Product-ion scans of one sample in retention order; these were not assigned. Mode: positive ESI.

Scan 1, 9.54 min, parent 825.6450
- 119.086[6]
- 164.071[5]
- 171.137[6]
- 230.229[6]
- 261.072[6]
- 263.270[8]
- 283.265[33]
- 284.268[33]
- 297.100[8]
- 312.297[6]
- 326.250[6]
- 569.401[10]
- 570.390[11]
- 571.408[8]
- 634.536[6]
- 710.342[6]
- 796.719[6]
- 800.108[6]
- 821.696[10]
- 822.615[7]
- 825.643[1000]

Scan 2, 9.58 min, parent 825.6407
- 283.264[45]
- 284.267[18]
- 311.297[5]
- 821.688[13]
- 822.694[12]
- 825.641[1000]

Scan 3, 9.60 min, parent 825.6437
- 264.268[6]
- 283.261[24]
- 284.268[20]
- 309.289[7]
- 569.401[7]
- 821.710[11]
- 822.699[7]
- 823.551[6]
- 825.644[1000]

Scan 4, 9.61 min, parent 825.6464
- 255.209[13]
- 256.245[16]
- 262.258[10]
- 283.260[60]
- 284.239[16]
- 285.276[25]
- 286.274[19]
- 311.293[13]
- 373.220[11]
- 460.285[10]
- 524.529[11]
- 541.419[13]
- 569.408[15]
- 588.411[8]
- 647.592[7]
- 668.676[8]
- 801.821[8]
- 809.658[8]
- 819.049[9]
- 821.661[8]
- 821.724[20]
- 822.712[18]
- 823.043[9]
- 823.529[10]
- 823.612[8]
- 823.684[18]
- 823.924[7]
- 825.644[1000]

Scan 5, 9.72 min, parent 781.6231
- 283.262[24]
- 284.265[14]
- 311.294[6]
- 494.484[5]
- 526.398[9]
- 553.426[10]
- 560.413[6]
- 597.335[8]
- 773.159[6]
- 777.675[11]
- 778.665[10]
- 779.670[10]
- 781.620[1000]

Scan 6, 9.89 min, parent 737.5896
- 231.081[5]
- 283.265[7]
- 284.270[6]
- 285.270[7]
- 312.301[6]
- 481.354[6]
- 629.620[5]
- 734.736[5]
- 735.453[15]
- 735.489[16]
- 735.616[6]
- 737.590[1000]

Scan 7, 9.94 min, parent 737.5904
- 117.088[10]
- 158.099[16]
- 255.229[16]
- 283.146[14]
- 283.266[31]
- 284.266[9]
- 295.202[8]
- 309.278[32]
- 310.276[7]
- 311.285[11]
- 312.304[9]
- 318.208[12]
- 365.276[17]
- 426.373[15]
- 454.317[14]
- 460.423[11]
- 472.297[10]
- 481.345[7]
- 543.333[10]
- 584.374[11]
- 600.050[14]
- 682.186[11]
- 689.434[12]
- 689.609[14]
- 692.233[19]
- 734.551[12]
- 734.617[17]
- 735.446[65]
- 735.488[44]
- 735.597[10]
- 736.024[8]
- 737.591[1000]

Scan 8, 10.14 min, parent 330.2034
- 124.084[771]
- 140.067[189]
- 145.104[112]
- 148.087[129]
- 149.133[137]
- 165.114[650]
- 166.097[205]
- 190.962[88]
- 195.142[169]
- 204.897[149]
- 207.123[1000]
- 207.229[125]
- 208.126[317]
- 208.214[133]
- 209.753[84]
- 230.140[185]
- 247.838[133]
- 271.828[100]
- 290.816[104]
- 308.901[92]
- 326.905[129]
- 328.126[141]

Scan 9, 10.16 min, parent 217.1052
- 120.910[65]
- 133.931[46]
- 142.966[65]
- 151.939[91]
- 153.935[107]
- 158.100[135]
- 169.948[49]
- 174.897[49]
- 192.965[65]
- 210.927[67]
- 217.106[1000]

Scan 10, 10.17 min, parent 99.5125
- 79.003[112]
- 87.006[205]
- 87.077[160]
- 88.002[93]
- 97.010[1000]
- 98.005[173]

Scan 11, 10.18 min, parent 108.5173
- 85.943[286]
- 97.011[333]
- 98.012[295]
- 98.951[190]
- 106.016[1000]

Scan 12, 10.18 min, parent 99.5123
- 74.934[73]
- 87.003[95]
- 88.003[343]
- 92.947[136]
- 96.010[180]
- 97.009[1000]

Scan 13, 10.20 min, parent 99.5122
- 78.997[51]
- 87.003[85]
- 88.003[180]
- 90.946[53]
- 96.009[174]
- 97.009[1000]
- 97.130[37]
- 98.006[124]

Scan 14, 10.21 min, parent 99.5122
- 83.998[39]
- 87.005[162]
- 88.006[198]
- 89.002[98]
- 90.949[143]
- 96.008[234]
- 97.009[1000]
- 98.007[127]

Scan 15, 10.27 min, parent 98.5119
- 77.999[170]
- 86.006[303]
- 86.027[154]
- 87.004[1000]
- 90.944[85]
- 95.013[109]
- 95.033[104]
- 96.010[436]
- 97.006[56]

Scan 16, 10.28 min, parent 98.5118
- 86.003[145]
- 87.004[680]
- 90.950[238]
- 95.012[234]
- 96.009[1000]
- 97.011[364]

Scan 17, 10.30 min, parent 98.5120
- 86.010[107]
- 87.003[626]
- 93.006[120]
- 96.010[1000]

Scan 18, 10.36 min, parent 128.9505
- 84.079[76]
- 105.956[102]
- 114.970[655]
- 115.974[61]
- 117.986[129]
- 119.917[41]
- 119.936[46]
- 128.950[1000]

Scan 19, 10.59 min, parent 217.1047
- 111.967[88]
- 113.969[141]
- 114.954[88]
- 114.973[91]
- 135.066[81]
- 151.941[91]
- 164.969[71]
- 174.954[71]
- 180.948[86]
- 182.923[121]
- 183.907[88]
- 193.985[81]
- 198.996[53]
- 205.955[131]
- 217.105[1000]

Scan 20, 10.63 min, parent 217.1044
- 114.971[84]
- 115.102[73]
- 117.939[52]
- 126.973[86]
- 128.866[48]
- 128.922[65]
- 128.951[123]
- 132.994[67]
- 134.997[80]
- 147.978[179]
- 148.061[65]
- 149.960[52]
- 149.979[97]
- 151.002[65]
- 169.946[69]
- 171.929[54]
- 180.910[52]
- 193.998[95]
- 194.860[76]
- 199.006[76]
- 203.866[69]
- 217.104[1000]

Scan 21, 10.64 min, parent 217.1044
- 113.960[56]
- 126.091[97]
- 127.865[82]
- 131.976[95]
- 134.975[69]
- 151.940[92]
- 170.997[87]
- 174.957[69]
- 178.964[51]
- 187.912[90]
- 189.130[84]
- 193.069[59]
- 193.990[102]
- 196.941[77]
- 203.930[113]
- 217.105[1000]

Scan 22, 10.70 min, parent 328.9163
- 89.060[115]
- 145.872[106]
- 162.878[146]
- 180.884[102]
- 188.871[78]
- 190.872[143]
- 200.864[158]
- 208.882[646]
- 214.900[84]
- 218.871[93]
- 224.899[227]
- 225.898[90]
- 226.893[736]
- 227.894[78]
- 230.841[93]
- 230.861[96]
- 237.913[90]
- 238.892[90]
- 244.897[134]
- 249.925[78]
- 263.909[248]
- 265.111[118]
- 265.827[93]
- 277.257[78]
- 278.908[90]
- 280.898[90]
- 281.041[112]
- 281.914[112]
- 282.884[1000]
- 283.912[208]
- 284.878[84]
- 286.283[96]
- 289.869[102]
- 305.900[168]
- 308.884[112]
- 318.791[118]

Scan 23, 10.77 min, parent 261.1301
- 81.071[114]
- 102.971[96]
- 113.958[140]
- 147.982[85]
- 148.954[107]
- 159.969[89]
- 168.924[122]
- 181.913[89]
- 181.933[100]
- 200.912[155]
- 215.928[81]
- 241.877[66]
- 249.898[89]
- 254.880[59]
- 259.118[107]
- 261.131[1000]

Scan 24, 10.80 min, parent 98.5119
- 86.008[115]
- 87.005[1000]
- 87.062[37]
- 90.945[73]
- 95.012[217]
- 96.009[944]

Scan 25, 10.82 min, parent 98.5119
- 74.951[167]
- 77.998[76]
- 86.007[216]
- 87.004[703]
- 88.002[51]
- 96.010[1000]

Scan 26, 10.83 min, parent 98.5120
- 86.005[285]
- 87.004[1000]
- 90.947[35]
- 95.010[191]
- 96.008[921]

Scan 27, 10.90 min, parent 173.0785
- 89.940[76]
- 99.002[84]
- 102.947[82]
- 104.007[108]
- 107.948[76]
- 108.988[87]
- 116.972[71]
- 120.959[71]
- 121.962[84]
- 126.972[113]
- 130.965[179]
- 131.929[145]
- 131.999[79]
- 148.943[37]
- 148.977[634]
- 149.921[89]
- 149.940[155]
- 149.958[82]
- 150.014[211]
- 152.079[126]
- 155.974[63]
- 159.965[76]
- 167.946[82]
- 173.081[1000]

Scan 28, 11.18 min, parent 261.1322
- 131.977[694]
- 148.950[292]
- 170.936[167]
- 184.990[625]
- 199.931[375]
- 207.024[500]
- 229.951[444]
- 255.915[486]
- 259.110[1000]

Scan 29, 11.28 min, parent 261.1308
- 141.959[141]
- 167.977[56]
- 168.140[89]
- 181.979[100]
- 186.937[138]
- 211.095[104]
- 212.945[59]
- 214.928[249]
- 219.932[141]
- 236.951[138]
- 237.948[115]
- 249.919[100]
- 254.888[86]
- 261.133[1000]

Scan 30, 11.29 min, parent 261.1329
- 120.036[109]
- 121.897[78]
- 128.962[59]
- 147.946[85]
- 164.982[72]
- 187.933[67]
- 227.003[85]
- 232.918[85]
- 236.916[96]
- 237.071[150]
- 249.186[85]
- 254.878[90]
- 261.135[1000]

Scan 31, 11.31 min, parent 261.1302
- 81.068[28]
- 135.940[66]
- 176.103[99]
- 184.990[42]
- 190.964[76]
- 214.922[83]
- 232.955[38]
- 259.115[116]
- 261.129[1000]

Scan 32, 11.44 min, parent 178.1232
- 91.056[236]
- 95.953[75]
- 115.972[91]
- 122.987[99]
- 160.063[75]
- 160.089[118]
- 165.986[118]
- 167.916[62]
- 178.121[1000]

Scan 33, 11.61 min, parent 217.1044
- 183.033[134]
- 209.773[126]
- 217.105[1000]

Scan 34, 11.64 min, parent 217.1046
- 150.105[141]
- 217.105[1000]

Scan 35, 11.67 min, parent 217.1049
- 118.066[155]
- 217.105[1000]

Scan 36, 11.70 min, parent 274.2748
- 88.077[124]
- 99.079[80]
- 194.199[52]
- 203.108[137]
- 230.242[119]
- 256.266[129]
- 274.277[1000]

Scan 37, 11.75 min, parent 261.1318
- 95.083[148]
- 149.133[201]
- 259.110[157]
- 259.282[48]
- 261.132[1000]

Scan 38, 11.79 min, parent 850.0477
- 115.077[49]
- 175.134[79]
- 175.991[43]
- 191.082[52]
- 227.936[40]
- 236.963[52]
- 243.940[58]
- 245.937[168]
- 256.991[46]
- 264.269[176]
- 265.253[78]
- 282.279[201]
- 283.278[106]
- 300.290[83]
- 324.924[63]
- 359.016[55]
- 359.966[89]
- 407.942[39]
- 543.951[65]
- 544.967[44]
- 564.973[59]
- 592.408[42]
- 648.641[81]
- 655.968[68]
- 666.632[108]
- 667.653[49]
- 675.971[145]
- 677.010[39]
- 684.647[366]
- 685.651[191]
- 686.665[56]
- 693.984[52]
- 807.895[60]
- 808.001[1000]
- 808.991[180]
- 850.041[54]

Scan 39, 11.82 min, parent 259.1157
- 96.013[122]
- 99.100[71]
- 170.167[105]
- 197.097[75]
- 212.251[112]
- 259.115[1000]

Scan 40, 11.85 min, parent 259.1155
- 134.943[61]
- 135.932[67]
- 240.270[128]
- 252.965[170]
- 259.115[1000]

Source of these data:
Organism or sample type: Homo sapiens
Mass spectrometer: maXis
Study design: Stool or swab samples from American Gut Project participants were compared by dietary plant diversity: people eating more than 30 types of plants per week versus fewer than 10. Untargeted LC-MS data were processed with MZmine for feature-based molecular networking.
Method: maXis QTOF LC-MS
Project: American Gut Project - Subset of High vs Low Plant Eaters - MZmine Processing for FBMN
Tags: Metabolomics, Feature Based Molecular Networking
